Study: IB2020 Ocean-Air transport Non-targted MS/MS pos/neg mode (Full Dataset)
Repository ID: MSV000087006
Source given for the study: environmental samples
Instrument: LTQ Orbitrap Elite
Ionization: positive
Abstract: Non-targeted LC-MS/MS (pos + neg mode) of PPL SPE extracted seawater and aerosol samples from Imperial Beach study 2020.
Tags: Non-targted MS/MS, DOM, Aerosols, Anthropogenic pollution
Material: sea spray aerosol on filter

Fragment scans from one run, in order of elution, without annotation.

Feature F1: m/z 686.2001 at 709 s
mz,intensity
431.0826,118
420.9925,96
361.0249,999
360.0277,437
359.0273,824
357.0663,275
356.0693,142
355.0686,220
301.0596,134
300.0615,85
299.0607,186
241.0914,172
240.0950,143
239.0942,502
227.0402,86
225.0427,252
167.0549,358
91.0568,406

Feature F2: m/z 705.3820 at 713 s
mz,intensity
705.3760,999
570.2475,64
495.4484,63
350.2974,52
304.8117,61
249.7793,60
142.1583,53
127.1233,58
99.1114,61
93.8783,57
88.1018,71

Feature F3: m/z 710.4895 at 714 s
mz,intensity
647.4205,894
609.3680,101
591.3584,999
553.3054,342
551.3276,38
535.2961,709
497.2432,340
495.2654,122
479.2331,248
439.2023,38
276.2683,195
259.2427,31
199.1700,54

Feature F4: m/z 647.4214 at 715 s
mz,intensity
647.4125,999
591.3580,532
535.2955,580
502.3734,22
479.2320,190
436.4355,22
423.1734,37
409.4175,24
402.3874,22
392.0222,25
382.2166,22
360.2431,22
328.1035,20
148.1390,21
144.0070,22
106.9568,23
94.0563,20
81.9790,26

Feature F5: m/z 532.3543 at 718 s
mz,intensity
487.2957,100
431.2338,440
393.1818,33
375.1708,999
319.1070,79

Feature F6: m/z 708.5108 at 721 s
mz,intensity
663.4446,51
607.3887,309
552.0297,32
551.3265,999
495.2640,969
439.2002,93
384.9770,31
315.0841,32
260.8491,31
259.1305,40
227.2004,78
204.8556,31
138.1472,33
95.8769,32

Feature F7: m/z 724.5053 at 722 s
mz,intensity
661.4366,416
605.3741,999
551.3273,129
549.3113,913
495.2643,134
493.2482,160
349.3396,34
346.3500,32
337.8075,33
285.9998,31

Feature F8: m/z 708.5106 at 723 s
mz,intensity
607.3896,282
551.3265,999
495.2642,868
439.1992,80
227.1988,42

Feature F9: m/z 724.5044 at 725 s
mz,intensity
679.4417,47
661.4331,88
623.3835,389
605.3694,212
585.3314,75
567.3214,999
551.3248,199
549.3071,143
529.2721,60
511.2583,918
495.2637,314
493.2484,76
455.1951,75
439.1967,100

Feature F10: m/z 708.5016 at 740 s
mz,intensity
708.4935,66
627.4286,31
607.3893,370
551.3263,999
495.2639,938
439.2009,90
232.7958,31

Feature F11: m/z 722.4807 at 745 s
mz,intensity
680.5012,54
621.3668,308
583.3109,133
574.3815,54
565.3066,999
527.2496,114
509.2433,928
453.1770,152
420.4062,63
398.2731,115
397.2715,56
385.7184,55
366.7011,53
321.1470,54
303.2793,50
268.7932,57
106.9027,54
93.9521,50

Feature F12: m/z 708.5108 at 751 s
mz,intensity
607.3886,346
551.3276,999
495.2649,977
439.2013,71

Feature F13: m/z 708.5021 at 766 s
mz,intensity
663.4452,47
607.3882,368
551.3257,999
495.2640,962
439.2011,63
183.0942,37

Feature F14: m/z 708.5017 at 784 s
mz,intensity
663.4417,51
607.3900,283
551.3274,906
495.2650,999
439.2010,97
227.2006,39

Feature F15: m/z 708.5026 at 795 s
mz,intensity
607.3889,324
551.3264,999
495.2645,841
439.2015,86

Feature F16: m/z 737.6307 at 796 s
mz,intensity
737.6378,999
648.3777,39
546.3920,35
418.3851,38
394.3764,40
379.2558,34
368.0169,38
274.1898,37
243.1808,37
208.0691,38
103.9562,34
96.9589,39
82.9342,35
80.1078,32
76.9238,33
74.0968,71
73.9232,31
58.0841,33

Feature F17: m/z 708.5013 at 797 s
mz,intensity
663.4402,43
607.3882,357
551.3265,999
495.2647,882
483.1595,33
439.2042,119

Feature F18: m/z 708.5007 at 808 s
mz,intensity
663.4450,62
607.3911,372
551.3265,880
495.2636,999
439.2002,88
369.3187,30
279.9268,35

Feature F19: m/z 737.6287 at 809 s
mz,intensity
737.6381,999
706.8201,39
699.8431,48
569.4008,42
540.7963,41
443.0661,45
288.1582,43
279.1986,39
171.0139,45
130.8644,43
76.0758,36
74.0963,92
69.9175,41
60.9840,33

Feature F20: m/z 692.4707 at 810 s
mz,intensity
647.4196,77
591.3596,326
535.2958,999
479.2335,829
423.1717,80
309.2796,80

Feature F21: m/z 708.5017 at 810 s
mz,intensity
607.3879,354
551.3271,999
497.1135,30
495.2646,969
463.0811,30
439.2006,73
354.2321,30
151.0694,30
104.9759,31

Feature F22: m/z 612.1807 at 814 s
mz,intensity
420.9933,201
375.0765,255
373.0783,129
357.0670,999
356.0690,378
355.0685,604
303.0197,133
301.0585,416
300.0605,168
299.0610,412
287.0101,151
285.0099,194
268.9773,119
241.0906,294
240.0950,188
239.0944,641
167.0550,302
91.0569,462

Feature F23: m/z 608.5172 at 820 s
mz,intensity
564.9219,36
496.2710,93
492.7146,30
442.1653,37
439.8771,35
361.2212,31
307.9182,34
293.1748,97
237.1117,999
209.1169,475
196.0245,33
173.1274,31
169.8336,32
136.9642,33
113.0829,30

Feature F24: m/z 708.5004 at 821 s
mz,intensity
708.4922,31
608.6721,35
607.3892,321
551.3274,884
495.2644,999
439.2003,66
224.0294,34
192.2105,30

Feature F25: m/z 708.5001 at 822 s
mz,intensity
696.4683,33
690.5293,33
665.4031,36
663.4434,50
607.3890,382
592.8622,31
551.3271,999
495.2643,978
439.2016,69
219.7537,36
162.1494,32
54.0224,32

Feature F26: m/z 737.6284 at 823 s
mz,intensity
737.6384,999
724.5687,39
574.5931,39
536.0446,46
533.9879,46
463.9503,40
428.8012,47
344.3133,42
270.7353,46
235.0522,48
180.7952,43
171.0134,76
158.8170,44
113.0728,44
103.9797,39
82.8718,40
74.0965,109
55.9824,43

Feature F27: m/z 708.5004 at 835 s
mz,intensity
663.4461,54
650.4299,53
615.4310,37
607.3873,406
592.7725,34
551.3267,999
544.2463,45
495.2645,946
439.2020,111
409.1740,36
390.1512,37
282.0402,36
89.9689,32
78.9300,31

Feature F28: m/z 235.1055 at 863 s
mz,intensity
235.1056,999
217.1595,17
211.9280,17
151.0384,489
131.9738,36
113.9637,22
111.0531,176

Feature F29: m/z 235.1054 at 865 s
mz,intensity
235.1058,999
217.1586,19
217.1210,14
151.0385,473
131.9739,46
113.9632,23
111.0531,176

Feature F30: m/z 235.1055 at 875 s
mz,intensity
235.1058,999
211.9275,21
175.1109,15
151.0385,458
131.9736,33
113.9633,17
111.0531,176

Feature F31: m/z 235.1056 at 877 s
mz,intensity
235.1060,999
151.0386,480
131.9737,24
111.0532,176

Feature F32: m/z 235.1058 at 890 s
mz,intensity
235.1059,999
151.0386,525
131.9737,36
111.0532,172

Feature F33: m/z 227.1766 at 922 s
mz,intensity
227.1748,999
209.1643,438
100.1116,629

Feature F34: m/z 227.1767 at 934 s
mz,intensity
227.1750,999
209.1645,432
100.1117,621

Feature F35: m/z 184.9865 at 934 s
mz,intensity
167.0681,424
162.1868,398
161.9686,899
157.0635,696
132.9653,999
84.9198,375
83.0331,395
74.0472,347
63.0803,346

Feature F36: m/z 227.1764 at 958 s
mz,intensity
227.1748,999
209.1643,419
100.1116,596
